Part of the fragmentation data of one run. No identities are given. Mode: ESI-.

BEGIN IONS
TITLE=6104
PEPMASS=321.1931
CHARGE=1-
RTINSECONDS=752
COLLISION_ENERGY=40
61.0483 16
74.9910 30
76.9703 414
93.0014 29
94.9811 90
109.0490 15
118.9626 17
134.9945 40
142.9252 25
149.0103 24
150.9892 72
152.9682 30
287.1515 62
303.1819 373
305.1623 53
321.1930 999
END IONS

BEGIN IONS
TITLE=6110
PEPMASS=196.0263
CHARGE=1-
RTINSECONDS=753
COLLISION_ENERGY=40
75.0324 274
132.0134 999
133.0098 699
176.0208 783
END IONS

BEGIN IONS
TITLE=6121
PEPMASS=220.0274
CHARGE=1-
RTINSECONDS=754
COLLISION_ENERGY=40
87.0067 26
88.0061 53
89.0024 71
98.9997 16
117.9289 37
119.9249 20
143.9251 58
149.1443 18
175.9510 33
202.0180 24
202.8524 37
220.0271 999
END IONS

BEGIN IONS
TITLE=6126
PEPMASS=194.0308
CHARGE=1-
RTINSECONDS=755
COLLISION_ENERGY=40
59.0139 999
130.0175 760
132.0131 901
172.9719 652
176.8942 887
END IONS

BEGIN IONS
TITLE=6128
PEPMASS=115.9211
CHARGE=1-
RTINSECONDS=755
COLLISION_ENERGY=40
99.9261 404
100.9263 12
115.9210 999
END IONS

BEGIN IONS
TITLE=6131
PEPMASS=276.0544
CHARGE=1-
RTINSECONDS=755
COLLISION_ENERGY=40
69.9486 100
130.0176 865
131.0140 999
142.9257 206
143.9259 174
144.0334 385
145.0302 306
232.0486 285
243.8509 172
244.0277 164
247.8469 92
248.1285 85
268.2240 97
276.0549 539
END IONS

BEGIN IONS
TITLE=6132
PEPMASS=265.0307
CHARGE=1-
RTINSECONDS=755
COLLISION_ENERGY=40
131.0145 200
132.0136 61
133.0096 999
142.9255 152
149.1422 53
221.0249 229
247.0248 72
265.0336 269
END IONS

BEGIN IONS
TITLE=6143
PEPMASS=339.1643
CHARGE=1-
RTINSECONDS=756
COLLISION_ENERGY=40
78.9572 45
183.0127 514
221.9741 44
339.1645 999
END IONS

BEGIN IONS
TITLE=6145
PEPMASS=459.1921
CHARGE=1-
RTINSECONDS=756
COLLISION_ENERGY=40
81.9906 459
95.8866 493
112.0491 500
208.9177 449
302.3036 999
450.2320 506
END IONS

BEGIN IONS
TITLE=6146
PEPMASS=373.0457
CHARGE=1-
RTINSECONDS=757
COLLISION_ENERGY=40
63.9341 402
69.0358 387
113.1204 388
136.1683 502
144.1598 506
208.9775 777
357.0136 999
373.0504 457
END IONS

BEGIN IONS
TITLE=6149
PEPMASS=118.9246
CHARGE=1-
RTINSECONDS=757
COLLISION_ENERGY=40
99.9257 23
101.9243 47
101.9306 8
102.9303 10
118.9246 999
END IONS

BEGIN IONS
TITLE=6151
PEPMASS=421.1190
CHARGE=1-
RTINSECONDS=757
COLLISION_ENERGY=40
58.0905 407
142.8560 462
208.2673 435
327.1007 393
421.1164 999
END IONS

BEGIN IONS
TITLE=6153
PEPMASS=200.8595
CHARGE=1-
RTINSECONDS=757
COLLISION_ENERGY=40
59.0141 24
99.9261 999
100.9263 35
200.8598 674
END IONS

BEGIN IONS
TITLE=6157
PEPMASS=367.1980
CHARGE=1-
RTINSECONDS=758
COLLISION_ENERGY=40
101.1468 740
126.7554 667
136.4956 714
142.9253 999
END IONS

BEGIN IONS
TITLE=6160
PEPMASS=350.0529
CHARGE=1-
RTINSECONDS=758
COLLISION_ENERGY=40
52.9987 528
74.8930 554
197.1544 542
218.0313 914
302.2952 999
332.0442 617
END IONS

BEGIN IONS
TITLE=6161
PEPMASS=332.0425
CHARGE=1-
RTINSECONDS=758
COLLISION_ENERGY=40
142.9251 999
143.9254 288
172.9660 252
288.0357 320
302.2799 341
314.0308 253
330.0155 211
332.0427 630
END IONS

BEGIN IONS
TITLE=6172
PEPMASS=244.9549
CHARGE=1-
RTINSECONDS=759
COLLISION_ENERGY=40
141.9289 24
142.9254 999
143.9258 90
244.9554 428
END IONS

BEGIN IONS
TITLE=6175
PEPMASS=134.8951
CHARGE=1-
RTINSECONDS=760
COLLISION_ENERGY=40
99.9261 62
117.9191 6
134.8950 999
END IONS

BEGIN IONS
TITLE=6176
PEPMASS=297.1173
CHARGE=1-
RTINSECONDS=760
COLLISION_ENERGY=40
114.1462 45
116.9294 53
233.1551 228
297.1172 999
END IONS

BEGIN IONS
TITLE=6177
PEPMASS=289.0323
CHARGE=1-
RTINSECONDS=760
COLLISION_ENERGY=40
124.9361 154
156.1687 144
164.9690 150
273.0811 144
289.0327 999
END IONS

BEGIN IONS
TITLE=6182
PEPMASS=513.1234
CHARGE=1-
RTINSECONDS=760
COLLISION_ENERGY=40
60.9523 133
115.9210 999
116.9286 228
237.2954 131
END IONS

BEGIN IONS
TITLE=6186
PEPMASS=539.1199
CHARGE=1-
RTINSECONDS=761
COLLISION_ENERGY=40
99.9263 725
125.1204 211
205.1201 212
320.3752 210
539.1164 999
END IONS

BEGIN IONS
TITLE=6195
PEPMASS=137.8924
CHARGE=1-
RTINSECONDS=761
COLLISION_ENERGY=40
80.9724 120
124.8749 103
137.8922 999
END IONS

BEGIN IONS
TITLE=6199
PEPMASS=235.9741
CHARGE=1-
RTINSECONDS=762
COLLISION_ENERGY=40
59.0140 999
191.9844 81
208.9511 25
235.9740 50
END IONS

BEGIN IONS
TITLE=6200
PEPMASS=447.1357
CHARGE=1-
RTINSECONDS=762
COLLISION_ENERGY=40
78.9594 272
149.0012 142
149.1404 63
290.3279 68
302.2944 104
447.1361 999
END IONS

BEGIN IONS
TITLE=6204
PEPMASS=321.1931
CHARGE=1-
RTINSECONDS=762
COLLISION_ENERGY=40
74.9909 40
76.9703 435
91.9706 13
94.9810 95
134.9943 29
136.9737 27
142.9256 28
149.0098 17
150.9895 81
152.9681 35
153.9398 13
175.0216 15
287.1521 67
302.2965 19
303.0507 16
303.1823 410
303.2218 17
304.1868 17
305.1606 67
321.1930 999
END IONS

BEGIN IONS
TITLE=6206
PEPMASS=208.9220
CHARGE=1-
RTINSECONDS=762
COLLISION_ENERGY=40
59.0139 167
125.0910 84
172.9548 102
178.9115 999
208.9231 186
END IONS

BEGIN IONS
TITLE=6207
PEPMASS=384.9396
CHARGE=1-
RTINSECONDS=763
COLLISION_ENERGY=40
59.0140 999
119.0512 236
189.1280 208
207.9797 202
219.8377 195
END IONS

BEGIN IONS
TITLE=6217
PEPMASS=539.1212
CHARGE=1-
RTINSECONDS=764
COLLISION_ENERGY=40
99.9261 474
116.1064 317
302.2902 499
463.2981 406
539.1154 999
END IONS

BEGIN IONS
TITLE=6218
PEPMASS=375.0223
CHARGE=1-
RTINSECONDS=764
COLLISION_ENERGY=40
50.9056 267
74.8898 301
79.9577 659
142.9255 468
225.2625 295
375.0218 999
END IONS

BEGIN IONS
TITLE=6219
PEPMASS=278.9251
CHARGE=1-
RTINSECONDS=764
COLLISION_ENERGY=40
131.0150 359
133.0095 999
142.9255 350
207.9737 268
248.9155 580
278.9250 496
END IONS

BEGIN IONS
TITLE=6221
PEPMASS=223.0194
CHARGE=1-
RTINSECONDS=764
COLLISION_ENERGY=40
60.9805 98
74.9580 105
82.9872 111
89.0026 181
179.0118 137
223.0220 999
END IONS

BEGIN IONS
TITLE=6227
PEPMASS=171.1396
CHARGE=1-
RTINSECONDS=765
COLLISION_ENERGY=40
171.0205 15
171.0874 5
171.1049 36
171.1394 999
171.1765 13
END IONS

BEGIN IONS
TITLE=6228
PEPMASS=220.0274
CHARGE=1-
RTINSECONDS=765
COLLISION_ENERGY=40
68.0729 15
87.0069 29
88.0059 44
89.0026 86
94.9544 18
117.9289 39
118.9259 35
143.9255 77
175.9519 16
202.0157 34
202.8510 41
220.0270 999
END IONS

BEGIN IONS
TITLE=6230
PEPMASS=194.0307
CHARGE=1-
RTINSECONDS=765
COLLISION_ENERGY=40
50.7985 530
59.0139 999
59.6250 508
60.6374 560
87.4929 536
92.8715 546
102.3247 540
120.4780 554
130.0178 758
END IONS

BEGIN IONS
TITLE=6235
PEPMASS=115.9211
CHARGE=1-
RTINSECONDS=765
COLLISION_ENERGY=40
99.9261 385
100.9263 11
115.9210 999
END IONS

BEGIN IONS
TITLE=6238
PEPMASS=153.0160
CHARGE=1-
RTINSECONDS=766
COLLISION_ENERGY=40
111.0028 62
133.0098 999
138.8698 64
153.0164 202
END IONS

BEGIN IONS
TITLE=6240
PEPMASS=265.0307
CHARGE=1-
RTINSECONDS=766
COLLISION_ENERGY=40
78.9592 88
108.0890 59
131.0139 207
132.0128 79
133.0095 999
142.9253 106
180.9823 68
221.0237 224
245.0224 59
247.0220 71
255.9732 57
265.0316 256
END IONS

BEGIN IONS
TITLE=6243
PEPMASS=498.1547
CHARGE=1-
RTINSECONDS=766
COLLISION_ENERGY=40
61.8986 445
67.0350 437
292.7347 595
302.2838 854
456.1421 999
END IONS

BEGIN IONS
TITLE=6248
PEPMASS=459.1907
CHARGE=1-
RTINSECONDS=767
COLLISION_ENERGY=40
58.8071 425
69.2567 427
85.8594 434
98.1504 431
177.5875 443
208.8850 529
302.2882 999
END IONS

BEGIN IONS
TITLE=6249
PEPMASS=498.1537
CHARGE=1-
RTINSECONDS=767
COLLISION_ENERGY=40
55.6819 501
56.6998 493
71.7508 529
90.4813 545
92.6026 604
114.1875 629
125.0257 643
264.6247 592
456.1432 999
END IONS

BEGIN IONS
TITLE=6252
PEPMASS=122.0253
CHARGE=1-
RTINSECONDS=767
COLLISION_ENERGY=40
66.0351 588
94.0302 999
98.8737 148
122.0250 971
END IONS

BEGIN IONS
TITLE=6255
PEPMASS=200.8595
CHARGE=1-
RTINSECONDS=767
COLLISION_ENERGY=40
99.9261 999
100.9262 31
200.8598 675
END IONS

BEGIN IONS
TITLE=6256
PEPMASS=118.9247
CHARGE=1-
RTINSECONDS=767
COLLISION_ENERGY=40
99.9262 26
101.9243 49
101.9305 8
118.9246 999
END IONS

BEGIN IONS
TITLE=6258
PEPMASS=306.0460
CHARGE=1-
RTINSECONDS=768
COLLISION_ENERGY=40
130.0175 228
130.9874 92
131.0143 301
174.0248 878
175.0210 962
244.0276 131
262.0403 128
270.9344 143
288.0357 999
302.3030 115
306.0466 241
END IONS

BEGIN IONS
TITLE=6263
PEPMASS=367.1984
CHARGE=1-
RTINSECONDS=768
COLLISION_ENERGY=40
51.0053 615
87.0312 700
105.1214 589
142.9260 999
209.1173 723
302.3027 992
END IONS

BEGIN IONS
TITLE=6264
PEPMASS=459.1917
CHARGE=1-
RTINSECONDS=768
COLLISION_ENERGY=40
75.9839 616
109.1491 546
154.9476 999
180.7774 582
195.0573 651
196.8844 558
213.9467 577
250.7686 718
302.2959 743
449.3390 666
453.2918 598
END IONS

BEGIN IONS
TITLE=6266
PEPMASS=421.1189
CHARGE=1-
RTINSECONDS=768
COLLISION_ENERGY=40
73.2585 270
86.4724 229
218.4698 302
260.5804 248
272.5955 242
421.1167 999
END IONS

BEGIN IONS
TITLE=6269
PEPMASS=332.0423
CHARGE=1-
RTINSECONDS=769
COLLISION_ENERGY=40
142.9251 999
149.1354 242
314.0309 355
332.0432 341
END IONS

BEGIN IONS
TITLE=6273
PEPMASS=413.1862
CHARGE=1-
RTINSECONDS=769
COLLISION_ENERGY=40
92.0845 129
101.1395 141
154.9476 320
168.9633 999
END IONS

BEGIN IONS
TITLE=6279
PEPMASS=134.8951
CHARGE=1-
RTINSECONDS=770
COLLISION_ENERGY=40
99.9261 66
134.8950 999
END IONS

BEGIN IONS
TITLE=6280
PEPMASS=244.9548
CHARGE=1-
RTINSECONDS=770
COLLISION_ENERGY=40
142.9253 999
143.9248 62
244.9554 468
END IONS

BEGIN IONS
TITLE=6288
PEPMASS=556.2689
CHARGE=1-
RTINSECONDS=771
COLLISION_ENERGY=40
53.9544 909
59.5692 872
71.0994 912
86.5079 876
195.5587 959
229.6569 999
340.0941 967
END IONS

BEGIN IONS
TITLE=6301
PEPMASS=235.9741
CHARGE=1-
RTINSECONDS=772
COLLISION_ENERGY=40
59.0140 999
60.0174 20
191.9845 73
208.9510 29
235.9740 44
END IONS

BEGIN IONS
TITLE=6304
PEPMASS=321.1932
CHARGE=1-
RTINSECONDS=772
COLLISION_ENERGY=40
66.8931 9
74.9909 29
76.9703 392
93.0016 16
94.9809 75
134.9944 37
136.9738 18
150.9893 79
152.9684 36
175.0223 13
287.1507 48
303.1821 400
303.2224 11
304.1830 20
305.1613 58
321.1929 999
END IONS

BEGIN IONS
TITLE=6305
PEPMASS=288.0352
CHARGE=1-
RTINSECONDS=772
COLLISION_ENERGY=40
130.2868 101
142.9252 186
150.4303 108
158.2553 121
222.3965 116
261.5979 122
288.0353 999
END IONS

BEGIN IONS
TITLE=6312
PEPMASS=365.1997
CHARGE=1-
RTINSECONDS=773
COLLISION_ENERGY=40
120.9774 848
142.9252 999
203.0033 737
302.3034 618
END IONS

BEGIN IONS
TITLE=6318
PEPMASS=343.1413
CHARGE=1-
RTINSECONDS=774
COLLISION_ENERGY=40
99.9264 252
140.9315 212
141.9290 445
142.9257 966
177.9037 414
225.7827 138
343.1403 999
END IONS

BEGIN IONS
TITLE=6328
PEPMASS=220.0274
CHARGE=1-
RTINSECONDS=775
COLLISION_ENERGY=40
73.0813 14
88.0060 48
89.0025 79
96.0480 14
117.9284 24
118.9255 28
139.9801 14
143.9253 52
176.0190 17
202.8502 46
220.0272 999
END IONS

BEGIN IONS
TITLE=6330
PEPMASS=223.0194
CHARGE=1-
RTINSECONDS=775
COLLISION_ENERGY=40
89.0026 211
147.0645 103
179.0129 132
189.8702 105
204.9005 114
223.0208 999
END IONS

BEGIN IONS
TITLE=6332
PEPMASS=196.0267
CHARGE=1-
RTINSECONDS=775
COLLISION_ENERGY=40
59.0140 370
65.0017 363
132.0132 999
133.0097 545
176.0205 826
177.0158 372
178.0157 409
END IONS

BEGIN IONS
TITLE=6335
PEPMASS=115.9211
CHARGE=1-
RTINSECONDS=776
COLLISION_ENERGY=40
99.9261 398
100.9263 12
115.9210 999
END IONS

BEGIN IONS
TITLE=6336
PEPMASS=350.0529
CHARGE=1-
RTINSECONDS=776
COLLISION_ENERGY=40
58.0533 574
204.8777 658
218.0338 979
306.9085 999
END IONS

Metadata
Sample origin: Mus musculus
Mass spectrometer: Thermo Q Exactive HF hybrid Orbitrap
Genotype: Shank3b knockout
Material: anterior cingulate cortex
This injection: treatment: KO; sample source: Anterior Cingulate Cortex; chromatography: Reversed phase; Thermo Hypersil GOLD aQ (100 x 2.1mm,1.9um)
Study: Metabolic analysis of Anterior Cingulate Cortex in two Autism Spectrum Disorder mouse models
